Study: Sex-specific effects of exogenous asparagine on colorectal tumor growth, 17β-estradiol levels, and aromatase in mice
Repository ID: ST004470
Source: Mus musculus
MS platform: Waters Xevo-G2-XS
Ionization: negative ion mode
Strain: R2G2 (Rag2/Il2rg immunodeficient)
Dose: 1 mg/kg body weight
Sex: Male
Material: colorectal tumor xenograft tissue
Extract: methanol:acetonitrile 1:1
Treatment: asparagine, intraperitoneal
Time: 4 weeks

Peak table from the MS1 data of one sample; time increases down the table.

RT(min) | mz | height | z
1.66 | 313.236 | 2.2e3 | -
1.66 | 672.553 | 2.1e3 | -
1.66 | 956.604 | 1.9e3 | -
1.66 | 91.054 | 1.8e3 | -
1.66 | 538.517 | 1.6e3 | -
1.66 | 788.549 | 1.5e3 | -
1.66 | 710.654 | 1.3e3 | -
1.66 | 215.053 | 1.2e3 | -
1.66 | 979.747 | 1.2e3 | -
1.66 | 1009.793 | 1.2e3 | -
1.66 | 297.242 | 1.2e3 | -
1.67 | 202.016 | 5.6e3 | -
1.67 | 733.500 | 2.9e3 | -
1.67 | 891.635 | 2.5e3 | -
1.67 | 280.232 | 2.5e3 | -
1.67 | 952.727 | 1.5e3 | 1
1.67 | 597.527 | 1.5e3 | -
1.67 | 149.023 | 1.3e3 | -
1.67 | 821.523 | 1.3e3 | -
1.67 | 1007.780 | 1.3e3 | -
1.67 | 961.744 | 1.2e3 | -
1.67 | 731.505 | 1.2e3 | -
1.67 | 200.090 | 8.2e3 | -
1.67 | 886.601 | 2.4e3 | -
1.67 | 939.756 | 1.8e3 | 1
1.67 | 1005.767 | 1.4e3 | -
1.67 | 332.056 | 1.2e3 | -
1.68 | 1044.606 | 3.7e3 | -
1.68 | 992.623 | 3.0e3 | -
1.68 | 818.555 | 2.2e3 | -
1.68 | 964.767 | 2.1e3 | 1
1.68 | 924.609 | 1.8e3 | -
1.68 | 154.946 | 1.3e3 | -
1.68 | 675.502 | 1.1e3 | -
1.68 | 1045.613 | 4.4e3 | 1
1.68 | 508.302 | 2.7e3 | -
1.68 | 277.057 | 2.2e3 | -
1.68 | 716.510 | 1.9e3 | -
1.68 | 960.737 | 1.8e3 | -
1.68 | 902.604 | 1.8e3 | -
1.68 | 907.625 | 1.3e3 | -
1.68 | 193.050 | 1.3e3 | -
1.68 | 737.485 | 1.2e3 | -
1.68 | 235.078 | 1.2e3 | -
1.69 | 112.039 | 5.5e3 | -
1.69 | 345.092 | 2.4e3 | -
1.69 | 872.676 | 2.0e3 | -
1.69 | 704.555 | 1.4e3 | -
1.69 | 914.682 | 1.3e3 | -
1.69 | 918.613 | 1.2e3 | -
1.69 | 666.598 | 1.1e3 | -
1.69 | 211.095 | 1.1e4 | -
1.69 | 167.106 | 6.1e3 | -
1.69 | 988.602 | 4.8e3 | -
1.69 | 1071.624 | 2.5e3 | -
1.69 | 756.552 | 2.1e3 | -
1.69 | 787.538 | 1.6e3 | -
1.69 | 962.745 | 1.5e3 | -
1.69 | 936.737 | 1.3e3 | -
1.69 | 726.998 | 1.1e3 | -
1.70 | 864.603 | 3.1e3 | -
1.70 | 894.587 | 2.8e3 | -
1.70 | 937.557 | 1.4e3 | -
1.70 | 781.581 | 1.2e3 | -
1.70 | 1047.628 | 2.5e3 | -
1.70 | 103.002 | 2.4e3 | -
1.70 | 875.562 | 2.0e3 | -
1.70 | 1006.786 | 1.7e3 | -
1.70 | 898.554 | 1.7e3 | 1
1.70 | 729.551 | 1.7e3 | -
1.70 | 711.622 | 1.6e3 | -
1.70 | 750.642 | 1.6e3 | -
1.70 | 783.516 | 1.6e3 | 1
1.70 | 814.666 | 1.2e3 | -
1.71 | 429.335 | 2.3e3 | -
1.71 | 327.227 | 2.0e3 | -
1.71 | 901.607 | 1.7e3 | -
1.71 | 787.546 | 1.6e3 | -
1.71 | 967.786 | 1.2e3 | -
1.71 | 1043.599 | 3.7e3 | -
1.71 | 840.603 | 3.3e3 | -
1.71 | 938.753 | 3.1e3 | -
1.71 | 887.605 | 1.5e3 | -
1.71 | 640.512 | 1.5e3 | -
1.71 | 920.614 | 1.3e3 | -
1.72 | 982.778 | 3.1e3 | -
1.72 | 968.629 | 2.2e3 | 1
1.72 | 737.493 | 1.9e3 | -
1.72 | 734.507 | 1.9e3 | 1
1.72 | 955.754 | 1.7e3 | -
1.72 | 263.034 | 1.6e3 | -
1.72 | 749.639 | 1.1e3 | -
1.72 | 761.531 | 1.0e4 | -
1.72 | 218.047 | 7.4e3 | -
1.72 | 285.096 | 4.2e3 | -
1.72 | 900.607 | 2.9e3 | -
1.72 | 944.631 | 2.8e3 | -
1.72 | 513.272 | 2.4e3 | -
1.72 | 942.614 | 2.4e3 | 1
1.72 | 926.624 | 1.9e3 | 1
